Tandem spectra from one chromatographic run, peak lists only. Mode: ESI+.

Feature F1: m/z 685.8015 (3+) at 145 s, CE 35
# M/Z	Relative intensity %
173.4597	100
177.1113	38
196.9918	7
199.1234	6
203.1152	7
219.1216	6
221.1377	16
243.5381	6
243.5859	6
251.6624	8
305.9268	7
313.3108	10
378.6324	8
452.6206	9
604.2648	8
617.6668	7
985.7453	9
991.8420	8
1005.2434	8
1257.7415	9

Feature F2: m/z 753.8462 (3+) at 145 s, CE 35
# M/Z	Relative intensity %
173.4555	25
173.4642	26
177.1113	100
199.1245	35
221.1376	66
243.1506	18
265.1636	18
273.6761	24
283.1745	25
309.1903	22
341.3403	33
353.2152	27
355.7915	18
377.8064	21
397.2437	24
748.1717	31
753.8474	43
784.4911	17
885.5478	19
923.6328	16
960.5793	16
1321.3315	17

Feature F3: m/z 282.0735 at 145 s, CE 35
# M/Z	Relative intensity %
84.0804	78
206.1424	86
218.1118	100
277.1184	74
280.2227	71

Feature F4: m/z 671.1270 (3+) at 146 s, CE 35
# M/Z	Relative intensity %
173.4585	100
173.4670	15
177.1112	63
199.1242	20
221.1371	29
229.6510	10
243.1502	12
251.6643	13
309.1892	16
313.3082	12
341.2762	10
341.7768	12
346.3176	10
357.3353	18
585.4755	9
766.9643	13
844.0823	10
865.5893	13
878.1677	10
916.5675	11
919.4971	11
1638.2838	11

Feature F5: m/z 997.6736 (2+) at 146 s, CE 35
# M/Z	Relative intensity %
173.4626	27
177.1112	44
185.9829	14
187.4938	16
195.6099	17
199.1237	16
210.5609	18
299.0606	18
310.1896	19
590.0355	19
595.1545	18
997.6843	100
1228.1166	22
1361.2162	22
1583.9010	20
1720.7201	19
1955.4139	20

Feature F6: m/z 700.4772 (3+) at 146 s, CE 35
# M/Z	Relative intensity %
173.4632	100
177.1112	27
180.2037	9
199.1246	14
203.3344	8
206.8914	9
207.6371	10
211.6733	8
221.1376	9
243.1502	11
246.0096	8
265.1635	12
283.1356	8
357.3362	10
397.2050	9
634.8841	8
910.1130	14
940.8579	10
953.6518	11
1851.3596	11
1981.6713	10

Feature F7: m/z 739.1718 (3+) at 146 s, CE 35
# M/Z	Relative intensity %
165.5346	7
173.4535	17
173.4632	100
177.1113	50
199.1243	11
200.9447	9
207.6377	9
219.1231	8
221.1375	30
255.9583	9
265.1644	9
309.1899	12
367.6277	8
989.6691	13
1916.3772	13

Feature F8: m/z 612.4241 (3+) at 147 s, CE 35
# M/Z	Relative intensity %
147.2627	26
147.3290	27
147.3379	30
147.3461	43
147.3555	53
147.3643	40
147.3725	36
147.3900	24
148.1155	26
149.2365	26
164.8757	37
169.1924	29
173.4606	68
177.1113	64
179.4750	25
221.1377	39
595.4742	100
898.5683	36
1050.7637	37
1278.0004	43
1467.2507	32
1718.8887	35

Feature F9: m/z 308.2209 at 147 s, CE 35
# M/Z	Relative intensity %
97.0603	22
114.0807	18
159.8457	20
220.2426	21
246.2625	24
290.2104	40
308.2206	100

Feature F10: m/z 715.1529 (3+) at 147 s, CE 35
# M/Z	Relative intensity %
173.4593	100
177.1114	47
199.1243	16
221.1373	31
243.1506	13
272.1861	9
283.1738	9
309.1900	12
313.3087	20
346.0891	9
353.2155	14
414.5498	8
766.7407	10
873.5475	11
885.0601	8
888.0942	13
998.1785	12
1008.7589	9
1012.4679	9
1048.6384	10
1120.6902	9
1184.8292	10

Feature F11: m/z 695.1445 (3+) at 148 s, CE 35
# M/Z	Relative intensity %
173.4553	51
173.4647	100
177.1112	49
188.0987	10
201.6223	11
221.1371	26
244.2750	10
264.5182	12
332.3956	12
335.5284	10
357.0840	12
473.3347	12
889.6629	14
1068.2976	14
1210.4773	12
1228.5852	14
1311.7662	13
1508.9935	12
1569.1824	14

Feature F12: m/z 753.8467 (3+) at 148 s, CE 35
# M/Z	Relative intensity %
173.4572	33
173.4660	23
177.1112	100
221.1373	49
251.6627	15
267.1794	15
270.8393	16
283.1732	21
289.5115	14
341.3390	22
353.2139	18
385.3660	17
397.2430	15
405.9231	13
753.8477	22
833.0151	13
855.6957	16
1003.1825	17
1042.8625	15
1137.6898	16
1371.3292	16
1956.8135	15

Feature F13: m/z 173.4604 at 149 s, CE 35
# M/Z	Relative intensity %
50.1317	14
56.3410	14
57.2945	13
71.3657	14
80.4109	14
84.1725	14
85.5984	13
90.6358	14
114.4518	14
122.8405	16
128.0698	14
151.3358	14
173.4602	100

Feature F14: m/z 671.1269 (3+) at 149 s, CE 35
# M/Z	Relative intensity %
173.4588	100
177.1112	19
205.7274	11
302.9472	11
329.1665	11
447.7880	11
463.9925	12
770.1437	13
799.2936	13
1056.0322	12
1171.7688	13
1249.2269	12

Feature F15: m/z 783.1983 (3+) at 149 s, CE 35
# M/Z	Relative intensity %
173.4592	64
177.1111	100
249.3747	31
291.5730	34
305.8664	37
345.1564	36
397.2408	31
602.0629	35
924.5950	41
1074.6522	38
1165.3856	39
1713.6353	50
1754.9646	45
1811.2601	47
1942.3047	38

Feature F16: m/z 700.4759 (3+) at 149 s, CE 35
# M/Z	Relative intensity %
166.7877	7
173.4624	100
177.1114	36
217.5420	7
221.1372	16
229.6497	8
283.1734	11
313.3081	11
363.7891	9
381.9415	8
530.5939	10
683.3913	9
683.5277	39
826.7916	9
902.6436	10
1207.1899	9
1211.8440	10
1217.4021	9
1271.8330	9
1350.8674	10
1351.0859	8
1714.0814	10

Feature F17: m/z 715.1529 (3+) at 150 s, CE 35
# M/Z	Relative intensity %
173.4594	100
177.1113	36
221.1373	19
241.7496	10
261.0322	9
276.6004	11
278.8093	10
353.2158	10
420.0584	10
638.5569	12
759.9589	11
899.5411	11
1596.4166	12

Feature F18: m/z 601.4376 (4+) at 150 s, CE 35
# M/Z	Relative intensity %
173.4603	100
174.8056	8
176.5916	7
177.1112	21
177.9929	8
191.4927	8
221.1374	11
298.0228	8
326.9395	10
409.1693	9
483.1003	9
488.2140	8
608.2919	10
640.2075	9
696.7986	10
747.3145	10
798.5443	17
798.6373	9
814.2203	9
896.7870	9
1019.5250	11
1784.7941	11

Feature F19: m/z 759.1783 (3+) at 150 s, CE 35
# M/Z	Relative intensity %
161.8500	31
173.4571	35
173.4637	50
175.0953	43
177.1115	100
184.7445	27
195.5331	34
195.9228	30
197.4899	38
203.4551	38
209.6508	33
215.9674	39
221.1371	76
222.0091	32
492.0647	43
633.3198	40
654.5527	40
1506.3264	47

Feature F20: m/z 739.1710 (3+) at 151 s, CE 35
# M/Z	Relative intensity %
173.4591	100
175.8182	7
175.8270	6
177.1116	11
183.6138	7
215.7710	10
221.1382	9
224.0231	8
229.6501	7
269.5107	9
288.4284	7
419.2831	8
428.0401	9
488.6296	10
1075.6608	9
1222.0275	9
1337.0155	9
1407.6956	8
1645.5057	9

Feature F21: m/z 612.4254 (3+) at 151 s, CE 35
# M/Z	Relative intensity %
149.9897	7
153.8088	7
160.8627	6
168.9611	7
173.4602	100
173.4679	15
177.1112	17
177.3438	7
212.0864	7
215.8268	8
255.6527	7
260.9861	7
359.9467	9
362.8076	10
595.4753	22
764.2484	11
1682.8612	9

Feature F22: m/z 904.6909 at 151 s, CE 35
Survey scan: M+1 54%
# M/Z	Relative intensity %
113.8670	25
133.0852	73
134.8660	24
147.1021	29
177.1111	59
189.1922	33
257.2137	40
359.9839	50
401.9396	35
513.6758	41
602.2367	38
606.5519	100
844.1055	40
888.6619	75

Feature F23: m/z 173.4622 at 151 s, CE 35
# M/Z	Relative intensity %
52.7350	15
60.9406	15
64.4176	14
74.9041	16
85.3824	15
90.4344	18
90.8362	13
96.7541	15
133.9966	15
140.3939	13
173.4610	100

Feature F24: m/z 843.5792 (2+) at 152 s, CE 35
# M/Z	Relative intensity %
144.9537	9
149.8755	8
171.2173	9
173.4590	100
177.1111	21
194.4951	9
221.1370	19
222.5283	9
226.4294	11
243.6514	12
257.5905	11
278.5562	11
279.5408	10
305.7919	10
374.4894	10
389.8980	11
398.3041	13
728.8640	12
843.5800	13
886.9171	12

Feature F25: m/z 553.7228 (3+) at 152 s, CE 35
# M/Z	Relative intensity %
141.1632	10
143.5511	12
148.7073	13
173.4557	96
173.4653	100
177.1114	16
180.3959	16
191.1461	13
191.4162	12
211.5619	15
221.1371	28
260.5112	19
297.0803	13
299.0627	18
303.1788	14
328.1410	14
355.0686	23
371.1007	36
433.1498	14
484.0127	16
799.0392	18
1140.8363	17

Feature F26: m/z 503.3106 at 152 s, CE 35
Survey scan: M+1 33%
# M/Z	Relative intensity %
71.0981	36
73.0280	100
89.0593	58
98.9127	40
133.0854	59
166.9965	31
451.5063	37

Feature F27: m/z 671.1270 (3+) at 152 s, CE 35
# M/Z	Relative intensity %
173.4605	100
180.7442	39
181.6630	37
210.4462	49
227.0236	44
234.3468	51
237.5363	56
329.4772	49
362.2419	51
714.6409	55
866.7893	57
1710.2244	66
1894.3096	57

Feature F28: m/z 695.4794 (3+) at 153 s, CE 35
# M/Z	Relative intensity %
173.4579	100
173.4654	62
177.1110	56
253.5577	53
257.7304	47
262.7144	49
267.7079	55
292.2079	50
323.8893	53
943.4642	52
1095.4250	72
1131.4810	55
1447.7340	61
1916.4619	86

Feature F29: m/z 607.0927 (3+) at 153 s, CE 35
# M/Z	Relative intensity %
153.6132	9
173.4546	29
173.4636	100
177.1114	43
199.1241	15
199.6256	13
221.1370	31
280.2429	12
284.0554	13
421.6629	12
591.3543	22
944.4177	15

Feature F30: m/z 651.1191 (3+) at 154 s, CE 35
# M/Z	Relative intensity %
168.0960	11
173.4563	100
173.4658	81
177.1111	17
186.4090	12
211.1432	13
219.7303	12
229.1526	11
239.1389	17
247.5644	12
352.2213	12
423.2580	13
489.7934	12
878.9865	12
1316.9999	14

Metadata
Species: Homo sapiens
MS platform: Obitrap ID-X Tribrid
Study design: Human tibial bone from four body donors was sampled fresh and again after skeletonisation outdoors at several post-mortem intervals. Metabolomics and lipidomics were run to find markers that separate fresh from decomposed bone and estimate the post-mortem interval.
Clinical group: deceased body donor
Method: HILIC, positive ESI, metabolomics
Material: tibial bone
Decomposition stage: Fresh
Time: 2-10 days (fresh, pre-placement)
Data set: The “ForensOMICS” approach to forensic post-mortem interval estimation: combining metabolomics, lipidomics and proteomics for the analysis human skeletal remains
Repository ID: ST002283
